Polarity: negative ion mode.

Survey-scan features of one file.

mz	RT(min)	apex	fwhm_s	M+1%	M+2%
146.892	17.41	1.5e1	8	-	-
180.835	17.41	1.5e1	11	-	-
169.983	17.43	2.5e1	22	-	-
695.536	17.43	2.4e1	16	-	-
130.989	17.43	1.5e1	21	-	-
735.147	17.43	1.2e1	16	-	-
442.980	17.43	6.1e0	11	-	-
441.246	17.45	1.7e1	7	-	-
790.208	17.45	1.1e1	7	-	-
199.843	17.46	2.6e1	12	-	-
270.775	17.46	2.1e1	10	-	-
136.887	17.46	1.4e1	17	-	-
126.903	17.48	2.9e1	43	-	-
637.133	17.48	2.5e1	18	-	-
718.566	17.48	1.3e1	5	-	-
1001.248	17.48	1.3e1	12	-	-
240.980	17.48	7.1e0	10	-	-
158.888	17.50	1.9e1	13	-	-
146.897	17.50	1.3e1	6	-	-
362.704	17.50	1.1e1	11	-	-
132.992	17.50	7.9e0	9	-	-
692.525	17.52	2.4e1	22	-	-
760.591	17.52	2.1e1	6	-	-
142.883	17.52	2.1e1	13	-	-
1002.234	17.52	1.3e1	13	-	-
168.986	17.52	1.1e1	23	-	-
811.160	17.52	8.1e0	7	-	-
179.006	17.53	1.5e1	10	-	-
178.836	17.55	3.0e1	20	-	-
132.917	17.55	1.6e1	7	-	-
465.292	17.55	1.3e1	11	-	-
219.976	17.57	3.0e1	7	-	-
118.923	17.57	1.9e1	10	-	-
116.186	17.57	8.5e0	7	-	-
258.972	17.58	2.8e1	21	-	-
368.968	17.58	1.2e1	11	-	-
164.894	17.58	1.1e1	7	-	-
637.141	17.60	1.8e1	17	-	-
265.140	17.60	1.2e1	9	-	-
196.996	17.60	1.1e1	10	-	-
691.531	17.62	3.2e1	11	-	-
441.241	17.62	2.7e1	10	-	-
325.176	17.62	2.3e1	19	-	-
146.960	17.62	1.7e1	9	-	-
102.934	17.62	1.0e1	6	-	-
360.697	17.63	1.2e1	16	-	-
167.872	17.65	2.7e1	14	-	-
144.880	17.65	2.5e1	17	-	-
947.192	17.65	1.7e1	6	-	-
174.952	17.65	1.5e1	8	-	-
626.863	17.67	2.0e1	4	-	-
171.867	17.67	1.8e1	7	-	-
114.930	17.67	1.2e1	7	-	-
639.458	17.69	1.1e1	7	-	-
292.981	17.70	2.4e1	7	-	-
672.845	17.70	2.4e1	7	-	-
811.421	17.70	1.2e1	6	-	-
798.788	17.70	1.0e1	9	-	-
180.969	17.72	3.5e1	8	-	-
604.853	17.72	3.0e1	7	-	-
129.971	17.72	2.3e1	7	-	-
125.925	17.72	1.4e1	8	-	-
129.973	17.74	2.7e1	9	-	-
620.827	17.74	2.5e1	7	-	-
719.549	17.74	1.3e1	10	-	-
536.867	17.75	3.1e1	6	-	-
157.006	17.75	2.2e1	10	-	-
145.894	17.92	3.0e1	14	-	-
320.747	17.94	3.2e1	8	-	-
340.845	17.96	3.4e1	8	-	-
249.806	17.96	3.1e1	14	-	-
817.456	17.96	3.0e1	8	-	-
166.888	17.96	2.9e1	9	-	-
142.891	17.97	3.2e1	30	-	-
260.814	17.97	3.0e1	10	-	-
245.811	17.97	2.8e1	9	-	-
218.824	17.99	3.5e1	34	-	-
367.707	17.99	3.3e1	12	-	-
740.461	17.99	3.2e1	5	-	-
214.820	17.99	3.2e1	11	-	-
240.857	17.99	2.8e1	15	-	-
827.421	18.01	3.5e1	10	-	-
332.755	18.01	3.3e1	9	-	-
163.885	18.01	2.8e1	11	-	-
397.710	18.03	2.2e1	11	-	-
562.611	18.04	3.4e1	14	-	-
602.556	18.06	3.4e1	14	-	-
688.479	18.06	3.3e1	12	-	-
354.709	18.06	3.0e1	9	-	-
429.651	18.08	3.5e1	7	-	-
793.401	18.08	3.2e1	8	-	-
189.882	18.08	2.6e1	14	-	-
259.818	18.08	2.6e1	6	-	-
764.429	18.11	3.5e1	8	-	-
584.547	18.11	3.4e1	9	-	-
477.653	18.11	2.8e1	8	-	-
430.643	18.13	3.2e1	6	-	-
184.881	18.16	2.8e1	6	-	-
529.672	18.18	3.2e1	8	-	-
220.827	18.20	2.9e1	10	-	-
807.404	18.20	2.7e1	11	-	-
312.781	18.20	2.7e1	6	-	-
781.438	18.20	2.7e1	10	-	-
443.669	18.21	3.4e1	7	-	-
675.568	18.21	2.8e1	9	-	-
677.582	18.21	2.7e1	7	-	-
320.752	18.21	2.3e1	8	-	-
219.827	18.21	2.2e1	11	-	-
274.794	18.25	2.6e1	22	-	-
215.820	18.25	2.2e1	10	-	-
560.606	18.26	3.0e1	7	-	-
536.704	18.26	2.8e1	7	-	-
163.883	18.26	2.2e1	5	-	-
711.489	18.28	3.3e1	8	-	-
394.818	18.28	3.3e1	13	-	-
673.523	18.28	2.9e1	8	-	-
296.788	18.30	3.1e1	8	-	-
632.545	18.30	2.7e1	7	-	-
507.594	18.31	2.9e1	17	-	-
240.863	18.31	1.8e1	6	-	-
290.763	18.31	1.8e1	11	-	-
148.898	18.37	2.6e1	19	-	-
356.718	18.37	2.5e1	6	-	-
408.698	18.37	2.4e1	21	-	-
270.787	18.37	1.8e1	13	-	-
287.761	18.37	1.3e1	11	-	-
553.605	18.38	2.9e1	9	-	-
240.859	18.38	2.5e1	6	-	-
648.483	18.38	1.5e1	9	-	-
516.591	18.40	2.8e1	11	-	-
588.555	18.40	2.3e1	10	-	-
396.824	18.40	2.2e1	7	-	-
163.887	18.40	2.1e1	7	-	-
216.822	18.40	1.8e1	14	-	-
404.699	18.42	3.2e1	9	-	-
394.821	18.42	3.1e1	11	-	-
503.607	18.42	2.6e1	9	-	-
406.703	18.42	2.4e1	7	-	-
377.714	18.42	2.3e1	7	-	-
145.893	18.42	1.7e1	8	-	-
589.572	18.43	3.1e1	11	-	-
504.603	18.43	2.4e1	9	-	-
187.886	18.43	2.3e1	10	-	-
259.821	18.43	1.6e1	9	-	-
318.760	18.45	2.1e1	10	-	-
531.702	18.45	1.9e1	12	-	-
247.930	18.47	2.9e1	14	-	-
220.825	18.47	2.7e1	7	-	-
368.717	18.47	2.2e1	10	-	-
514.602	18.47	1.7e1	9	-	-
367.717	18.48	2.9e1	7	-	-
247.934	18.48	2.7e1	8	-	-
459.670	18.48	1.7e1	12	-	-
270.862	18.48	1.5e1	8	-	-
615.544	18.48	1.4e1	10	-	-
190.881	18.50	2.9e1	10	-	-
510.611	18.50	2.8e1	6	-	-
508.598	18.50	2.5e1	9	-	-
393.701	18.50	1.6e1	11	-	-
143.895	18.52	2.5e1	21	-	-
214.823	18.52	1.9e1	8	-	-
295.791	18.52	1.3e1	7	-	-
702.528	18.54	1.9e1	9	-	-
429.656	18.54	1.5e1	7	-	-
296.786	18.55	3.1e1	5	-	-
396.695	18.55	2.3e1	11	-	-
544.579	18.55	1.6e1	4	-	-
606.608	18.59	2.5e1	13	-	-
242.858	18.59	2.5e1	17	-	-
434.665	18.59	2.3e1	8	-	-
340.849	18.59	1.9e1	9	-	-
272.785	18.59	1.7e1	13	-	-
441.669	18.59	1.7e1	7	-	-
600.527	18.59	1.5e1	7	-	-
456.666	18.60	1.6e1	8	-	-
166.883	18.60	1.4e1	9	-	-
433.661	18.64	2.7e1	7	-	-
317.762	18.64	2.1e1	8	-	-
217.820	18.64	1.9e1	19	-	-
702.493	18.64	1.8e1	7	-	-
142.894	18.64	1.4e1	13	-	-
415.686	18.64	1.4e1	9	-	-
357.709	18.66	2.7e1	7	-	-
391.827	18.66	2.7e1	12	-	-
512.593	18.66	2.2e1	6	-	-
685.502	18.66	1.9e1	10	-	-
436.659	18.67	2.5e1	10	-	-
378.710	18.67	2.5e1	7	-	-
356.721	18.67	2.4e1	7	-	-
375.699	18.67	2.0e1	11	-	-
272.793	18.67	1.9e1	8	-	-
243.811	18.67	1.3e1	10	-	-
445.678	18.71	3.2e1	9	-	-
404.700	18.71	2.8e1	14	-	-
148.895	18.71	2.1e1	13	-	-
244.848	18.71	1.6e1	6	-	-
144.892	18.72	3.2e1	20	-	-
394.821	18.72	2.5e1	6	-	-
379.705	18.72	1.6e1	6	-	-
390.815	18.74	3.1e1	11	-	-
166.886	18.74	1.6e1	9	-	-
596.544	18.74	1.6e1	5	-	-
190.882	18.76	2.7e1	24	-	-
602.568	18.76	2.0e1	8	-	-
146.934	18.77	1.8e1	8	-	-
502.598	18.77	1.5e1	8	-	-
585.562	18.77	1.3e1	9	-	-
448.674	18.79	3.2e1	7	-	-
520.601	18.79	1.9e1	6	-	-
505.597	18.81	2.4e1	17	-	-
402.697	18.81	2.2e1	9	-	-
416.674	18.81	1.8e1	16	-	-
440.664	18.82	2.1e1	8	-	-
406.701	18.82	2.1e1	22	-	-
446.768	18.82	1.5e1	11	-	-
244.854	18.82	1.4e1	12	-	-
586.546	18.84	2.5e1	7	-	-
418.668	18.84	2.0e1	14	-	-
218.821	18.84	2.0e1	18	-	-
401.799	18.84	1.8e1	15	-	-
270.856	18.84	1.8e1	6	-	-
294.799	18.84	1.6e1	5	-	-
240.858	18.86	2.3e1	8	-	-
394.820	18.86	2.2e1	5	-	-
429.776	18.86	1.8e1	8	-	-
216.821	18.86	1.6e1	13	-	-
163.886	18.86	1.5e1	9	-	-
243.853	18.86	1.4e1	8	-	-
715.568	18.86	1.0e1	5	-	-
451.661	18.88	3.0e1	10	-	-
446.657	18.88	2.7e1	4	-	-
361.712	18.88	2.5e1	10	-	-
357.706	18.88	2.3e1	11	-	-
143.893	18.89	2.0e1	11	-	-
509.609	18.89	1.9e1	10	-	-
359.704	18.91	3.0e1	8	-	-
444.671	18.91	2.2e1	5	-	-
449.663	18.91	2.1e1	5	-	-
443.664	18.93	1.7e1	12	-	-
247.933	18.94	2.9e1	27	-	-
312.786	18.94	2.1e1	9	-	-
294.790	18.94	1.7e1	9	-	-
582.547	18.94	1.4e1	10	-	-
452.663	18.96	2.4e1	14	-	-
776.470	18.96	1.8e1	8	-	-
441.665	18.98	2.2e1	6	-	-
558.613	18.98	2.0e1	10	-	-
342.845	18.98	1.6e1	12	-	-
306.865	18.98	1.6e1	16	-	-
450.671	19.00	3.3e1	18	-	-
242.851	19.00	2.2e1	10	-	-
309.784	19.00	2.0e1	12	-	-
450.763	19.00	1.8e1	12	-	-
404.701	19.01	2.2e1	13	-	-
419.683	19.01	1.9e1	6	-	-
189.881	19.01	1.1e1	11	-	-
447.664	19.03	2.9e1	18	-	-
394.827	19.03	2.2e1	13	-	-
599.551	19.03	1.4e1	6	-	-
240.862	19.05	3.1e1	14	-	-
508.603	19.05	2.7e1	18	-	-
674.581	19.05	2.1e1	11	-	-
340.853	19.05	2.0e1	7	-	-
216.825	19.05	2.0e1	7	-	-
190.888	19.05	1.9e1	8	-	-
192.885	19.05	1.3e1	8	-	-
296.790	19.06	3.2e1	6	-	-
392.820	19.06	2.7e1	9	-	-
494.729	19.06	1.8e1	8	-	-
375.697	19.06	1.4e1	6	-	-
505.608	19.10	1.6e1	10	-	-
618.548	19.10	1.2e1	8	-	-
340.846	19.11	2.1e1	12	-	-
214.821	19.15	1.6e1	16	-	-
289.772	19.15	1.5e1	8	-	-
784.481	19.15	1.2e1	8	-	-
392.809	19.17	3.0e1	7	-	-
366.717	19.17	2.9e1	11	-	-
452.756	19.17	1.9e1	8	-	-
414.754	19.17	1.3e1	8	-	-
148.894	19.17	1.2e1	11	-	-
261.820	19.17	1.1e1	10	-	-
297.801	19.18	2.0e1	7	-	-
439.661	19.20	2.1e1	7	-	-
369.730	19.20	1.4e1	9	-	-
202.888	19.20	1.4e1	9	-	-
220.819	19.22	2.6e1	16	-	-
440.686	19.22	1.7e1	11	-	-
452.672	19.23	2.6e1	5	-	-
276.787	19.23	2.0e1	5	-	-
361.713	19.25	3.5e1	8	-	-
146.896	19.25	2.7e1	10	-	-
448.667	19.25	2.3e1	7	-	-
509.622	19.25	2.2e1	10	-	-
511.602	19.27	1.9e1	9	-	-
454.668	19.27	1.8e1	13	-	-
401.705	19.27	1.8e1	20	-	-
410.694	19.27	1.2e1	4	-	-
404.707	19.28	2.2e1	9	-	-
436.665	19.30	2.3e1	8	-	-
222.818	19.30	1.9e1	9	-	-
506.609	19.32	2.1e1	12	-	-
218.823	19.32	2.1e1	10	-	-
442.667	19.32	1.9e1	6	-	-
145.896	19.32	1.6e1	12	-	-
335.768	19.32	1.1e1	8	-	-
451.747	19.32	1.0e1	10	-	-
356.714	19.34	2.0e1	7	-	-
593.583	19.34	2.0e1	10	-	-
340.854	19.34	1.8e1	12	-	-
700.548	19.34	1.5e1	8	-	-
238.860	19.35	1.9e1	12	-	-
401.697	19.35	1.4e1	7	-	-
369.707	19.37	2.0e1	9	-	-
533.717	19.37	1.8e1	8	-	-
316.778	19.37	1.4e1	10	-	-
290.771	19.37	1.4e1	10	-	-
407.705	19.37	1.4e1	10	-	-
305.863	19.39	1.5e1	13	-	-
441.660	19.39	1.5e1	7	-	-
542.704	19.39	1.3e1	8	-	-
